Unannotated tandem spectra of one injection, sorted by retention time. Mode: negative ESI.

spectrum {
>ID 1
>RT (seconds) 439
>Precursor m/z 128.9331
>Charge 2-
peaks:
85.0294,1000
}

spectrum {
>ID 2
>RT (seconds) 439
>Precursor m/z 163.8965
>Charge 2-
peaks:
61.9879,429;
78.9186,1000;
163.8967,249
}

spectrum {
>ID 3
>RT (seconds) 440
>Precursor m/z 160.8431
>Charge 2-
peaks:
78.9186,1000;
80.9166,874;
160.8431,465
}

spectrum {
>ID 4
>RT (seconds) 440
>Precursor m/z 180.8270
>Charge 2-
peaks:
78.9186,803;
80.9165,24;
99.9259,146;
180.8273,1000
}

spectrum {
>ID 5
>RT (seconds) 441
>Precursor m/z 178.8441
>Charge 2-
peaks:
78.9185,20;
80.9649,6;
91.6331,9;
99.9259,89;
135.0455,6;
178.8443,1000
}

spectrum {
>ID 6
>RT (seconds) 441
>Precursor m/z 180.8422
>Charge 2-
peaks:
78.9186,478;
80.9167,18;
99.9259,82;
180.8423,1000
}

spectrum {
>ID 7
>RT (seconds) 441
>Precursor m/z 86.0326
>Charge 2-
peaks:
50.8893,17;
54.9711,17;
56.4807,16;
60.1908,19;
62.7458,16;
65.7902,18;
76.0058,20;
77.1035,19;
80.3799,20;
86.0327,1000;
88.9931,18;
90.2642,21;
91.6326,19;
101.1817,22;
103.9935,18
}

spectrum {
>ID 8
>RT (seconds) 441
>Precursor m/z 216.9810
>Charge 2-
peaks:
93.0346,110;
96.9601,48;
137.0246,1000;
216.9814,148
}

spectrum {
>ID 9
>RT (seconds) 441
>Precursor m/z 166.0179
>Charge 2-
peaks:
61.9879,244;
78.9187,15;
79.9572,126;
80.9166,653;
80.9650,19;
106.9809,61;
124.0076,35;
166.0182,1000
}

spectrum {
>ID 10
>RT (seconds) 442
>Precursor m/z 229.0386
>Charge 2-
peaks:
62.0899,27;
68.0563,27;
84.9384,36;
96.9601,212;
99.9258,29;
100.9334,42;
103.8700,27;
105.0852,26;
108.2134,29;
110.9544,32;
116.9287,504;
122.9761,31;
130.3405,26;
136.6695,30;
139.2427,27;
139.8034,31;
140.9651,51;
166.9442,211;
169.9314,27;
175.4501,26;
176.0037,25;
184.9552,124;
202.7482,29;
215.0655,28;
221.7663,28;
229.0389,1000;
246.9603,27;
248.5847,29
}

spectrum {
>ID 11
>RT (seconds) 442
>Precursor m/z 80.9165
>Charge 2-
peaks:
80.9166,1000
}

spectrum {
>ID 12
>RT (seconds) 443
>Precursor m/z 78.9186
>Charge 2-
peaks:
78.9186,1000
}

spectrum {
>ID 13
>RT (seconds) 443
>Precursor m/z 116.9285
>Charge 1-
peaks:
73.0292,14;
99.9259,110;
116.9287,1000
}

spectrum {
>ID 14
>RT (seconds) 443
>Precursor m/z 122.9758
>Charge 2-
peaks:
64.9698,22;
79.9571,512;
94.9808,492;
122.9759,1000
}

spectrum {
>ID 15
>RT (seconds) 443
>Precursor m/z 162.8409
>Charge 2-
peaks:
80.9166,1000;
162.8412,266
}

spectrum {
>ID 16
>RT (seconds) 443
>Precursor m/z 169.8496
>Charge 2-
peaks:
78.9186,42;
80.9166,101;
169.8499,1000
}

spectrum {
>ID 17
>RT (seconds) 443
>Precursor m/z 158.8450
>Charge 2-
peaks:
71.0498,28;
78.9186,1000;
99.9259,31;
114.9494,79;
115.0401,130;
115.0765,63;
116.9287,166;
158.8452,245
}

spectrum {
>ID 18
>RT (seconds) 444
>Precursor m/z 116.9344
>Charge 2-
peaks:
73.0291,61;
99.9259,700;
116.9345,1000
}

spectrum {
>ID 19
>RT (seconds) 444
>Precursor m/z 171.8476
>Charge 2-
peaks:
50.3076,12;
51.3030,12;
60.9167,13;
65.5738,12;
69.9314,13;
80.9166,174;
91.9303,13;
107.1929,14;
119.0184,16;
119.1386,18;
136.3021,16;
139.3964,17;
171.8479,1000
}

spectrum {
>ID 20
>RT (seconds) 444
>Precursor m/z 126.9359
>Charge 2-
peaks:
50.5510,56;
51.9050,53;
52.4631,51;
66.8048,57;
68.4823,63;
74.1062,59;
75.5864,61;
79.0655,72;
80.9177,63;
82.9459,1000;
85.0569,69;
90.7058,62;
102.5838,63;
144.6251,69
}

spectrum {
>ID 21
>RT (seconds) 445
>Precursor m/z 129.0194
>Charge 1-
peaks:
85.0294,1000;
129.0195,101
}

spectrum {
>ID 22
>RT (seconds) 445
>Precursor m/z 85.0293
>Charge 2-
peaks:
85.0294,1000;
91.6334,17
}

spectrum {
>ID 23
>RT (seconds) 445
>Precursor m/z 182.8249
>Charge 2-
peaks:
78.9186,417;
80.9166,429;
182.8251,1000
}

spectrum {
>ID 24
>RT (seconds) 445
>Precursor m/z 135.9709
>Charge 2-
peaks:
80.9650,69;
105.9606,33;
109.9421,107;
135.9712,1000
}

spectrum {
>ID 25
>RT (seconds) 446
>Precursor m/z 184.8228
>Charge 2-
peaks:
80.9166,818;
96.9601,118;
184.8231,1000
}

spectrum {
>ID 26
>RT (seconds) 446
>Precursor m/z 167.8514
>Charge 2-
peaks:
52.4350,6;
55.6939,6;
56.3785,6;
57.2667,6;
71.0275,7;
73.9715,10;
75.7365,6;
78.9187,131;
80.9165,9;
80.9649,32;
86.3323,7;
134.7360,8;
139.7462,7;
166.0997,9;
167.8517,1000
}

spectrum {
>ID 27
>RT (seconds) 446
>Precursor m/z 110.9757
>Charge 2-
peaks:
56.7269,6;
60.7064,6;
61.0095,6;
71.4838,6;
76.3396,7;
79.9571,100;
80.3407,7;
80.9649,14;
86.1684,7;
91.6320,10;
95.9347,18;
95.9523,11;
97.3118,7;
107.0384,7;
108.5107,7;
110.9759,1000;
115.0494,7;
119.3731,10;
124.0870,7;
128.6592,7
}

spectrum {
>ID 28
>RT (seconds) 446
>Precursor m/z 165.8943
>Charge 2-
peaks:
61.9879,394;
78.9186,69;
79.9571,324;
80.9166,1000;
80.9649,104;
102.0561,37;
106.9809,241;
124.0075,104;
138.0195,22;
165.8946,209
}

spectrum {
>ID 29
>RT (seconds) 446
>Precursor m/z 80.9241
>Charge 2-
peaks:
80.9166,1000
}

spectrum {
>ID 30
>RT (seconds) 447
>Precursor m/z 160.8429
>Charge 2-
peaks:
78.9186,1000;
80.9166,956;
145.8909,57;
160.8433,493
}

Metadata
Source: Mus musculus
MS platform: Thermo Exactive Plus Orbitrap
Study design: Mouse bone marrow-derived macrophages were stimulated with LPS, cystine starvation, or both to study a lytic cell death driven by innate immune signaling and metabolic disruption. Polar metabolites were profiled by untargeted HILIC LC-MS in positive and negative modes.
Time: 9 h
Material: bone marrow-derived macrophages
Treatment: LPS
Method: HILIC, negative mode
Genotype: wild type
Project: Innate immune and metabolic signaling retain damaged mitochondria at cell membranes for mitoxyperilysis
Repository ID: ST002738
